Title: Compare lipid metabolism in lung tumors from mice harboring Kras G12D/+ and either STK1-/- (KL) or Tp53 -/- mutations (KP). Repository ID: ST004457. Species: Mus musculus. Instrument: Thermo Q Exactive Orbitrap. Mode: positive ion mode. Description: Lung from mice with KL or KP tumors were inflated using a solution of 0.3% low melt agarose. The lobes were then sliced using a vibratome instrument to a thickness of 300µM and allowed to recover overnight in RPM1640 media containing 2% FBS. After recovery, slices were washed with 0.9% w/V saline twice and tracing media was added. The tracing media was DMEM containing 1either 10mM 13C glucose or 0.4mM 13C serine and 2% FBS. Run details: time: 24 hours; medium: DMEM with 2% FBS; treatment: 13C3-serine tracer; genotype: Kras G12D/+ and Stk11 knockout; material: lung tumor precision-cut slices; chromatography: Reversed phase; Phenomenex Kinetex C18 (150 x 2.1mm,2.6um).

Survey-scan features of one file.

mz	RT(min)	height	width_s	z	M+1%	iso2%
1008.895	16.65	3.2e6	34	-	-	-
638.587	16.65	1.3e6	11	1	66	-
992.709	16.66	2.5e6	26	-	-	-
885.673	16.66	2.5e6	10	1	67	21
978.741	16.66	2.3e6	25	-	-	-
989.699	16.66	2.1e6	24	-	-	-
962.781	16.66	9.9e5	14	-	-	-
980.769	16.66	6.2e5	10	-	-	-
877.728	16.66	6.0e5	19	-	-	-
933.764	16.67	5.4e6	11	1	54	21
930.754	16.67	3.3e6	10	1	66	26
932.806	16.67	2.2e6	22	1	74	-
814.446	16.67	6.5e5	6	-	-	-
628.624	16.67	6.1e5	7	-	-	-
660.614	16.68	8.2e5	38	-	-	-
900.741	16.68	7.3e5	10	1	79	-
1014.805	16.68	6.5e5	25	-	-	-
991.705	16.68	6.5e5	21	-	-	-
696.650	16.69	9.9e5	8	-	-	-
936.777	16.69	9.9e5	15	-	-	-
784.645	16.69	2.0e6	9	-	-	-
593.587	16.69	5.9e5	7	-	-	-
938.816	16.70	1.0e6	18	-	-	-
941.827	16.71	1.1e6	21	1	71	-
901.716	16.72	1.9e6	23	-	-	-
1020.792	16.72	1.5e6	13	-	-	-
840.766	16.72	1.1e6	14	-	-	-
1021.796	16.73	5.2e6	13	1	58	26
904.726	16.73	1.9e6	23	-	-	-
975.792	16.73	1.3e6	25	1	20	-
785.648	16.73	1.1e6	10	-	-	-
994.716	16.73	7.2e5	15	-	-	-
1001.790	16.74	1.0e6	23	1	67	37
1006.861	16.74	7.3e5	16	-	-	-
928.779	16.74	6.8e5	13	-	-	-
1018.785	16.75	4.0e6	14	1	89	-
661.613	16.75	9.0e5	19	1	45	-
880.738	16.75	6.2e5	3	-	-	-
975.731	16.76	2.3e6	25	-	-	-
680.691	16.76	2.3e6	8	-	-	-
915.684	16.76	1.7e6	25	-	-	-
1077.929	16.76	1.5e6	24	1	70	-
682.698	16.77	4.2e6	8	1	41	11
918.695	16.77	2.6e6	21	-	-	-
681.695	16.77	2.2e6	8	-	-	-
878.745	16.79	6.6e5	12	-	-	-
940.792	16.80	1.0e6	37	-	-	-
710.629	16.81	3.7e6	14	1	51	13
919.698	16.81	1.3e6	23	-	-	-
1013.802	16.81	1.1e6	25	-	-	-
979.745	16.81	8.1e5	4	-	-	-
881.762	16.81	6.6e5	5	-	-	-
937.781	16.81	6.1e5	7	-	-	-
864.766	16.82	1.8e6	17	1	61	-
829.728	16.82	1.1e6	15	1	70	-
576.497	16.82	6.2e5	27	-	-	-
835.794	16.82	4.1e6	26	1	29	-
860.753	16.82	2.0e6	25	-	-	-
916.687	16.82	1.2e6	24	-	-	-
927.774	16.83	1.2e6	16	-	-	-
880.759	16.83	5.8e5	9	-	-	-
573.488	16.84	8.5e5	26	-	-	-
837.801	16.85	9.9e5	25	1	62	-
505.498	16.85	6.8e5	9	-	-	-
911.823	16.86	6.0e5	15	-	-	-
522.524	16.88	1.0e6	7	1	33	-
958.790	16.88	9.9e5	15	1	39	38
572.540	16.88	6.3e5	9	-	-	-
928.725	16.89	8.5e5	14	-	-	-
861.756	16.89	7.1e5	21	-	-	-
941.723	16.89	5.8e5	7	1	55	-
859.749	16.89	3.7e6	25	-	-	-
938.782	16.89	1.2e6	11	-	-	-
940.688	16.89	7.4e5	13	-	-	-
656.619	16.89	6.3e5	9	-	-	-
824.713	16.90	1.2e6	11	-	-	-
958.750	16.90	8.2e5	7	1	75	26
856.739	16.91	4.5e6	25	1	58	23
561.524	16.91	1.0e6	23	-	-	-
988.797	16.92	7.1e5	14	-	-	-
599.504	16.93	8.7e5	14	-	-	-
825.716	16.93	7.8e5	9	-	-	-
853.729	16.94	5.8e5	8	-	-	-
770.665	16.95	6.7e5	10	1	69	-
962.901	16.97	9.8e5	39	-	-	-
831.848	16.97	8.1e5	11	-	-	-
907.757	16.98	3.8e6	31	1	34	-
760.645	16.98	1.9e6	11	1	51	26
834.746	16.98	1.2e6	28	-	-	-
723.669	16.98	7.9e5	13	1	34	-
835.749	16.99	5.3e6	29	1	53	-
960.895	16.99	3.3e6	52	-	-	-
524.467	16.99	7.0e5	16	-	-	-
833.854	16.99	6.8e5	12	-	-	-
911.710	16.99	5.7e5	16	1	69	-
815.794	17.00	3.5e6	14	1	74	103
822.817	17.00	1.4e6	14	-	-	-
687.628	17.00	9.0e5	9	1	49	-
824.824	17.00	8.7e5	14	-	-	-
813.787	17.01	3.5e6	14	-	-	-
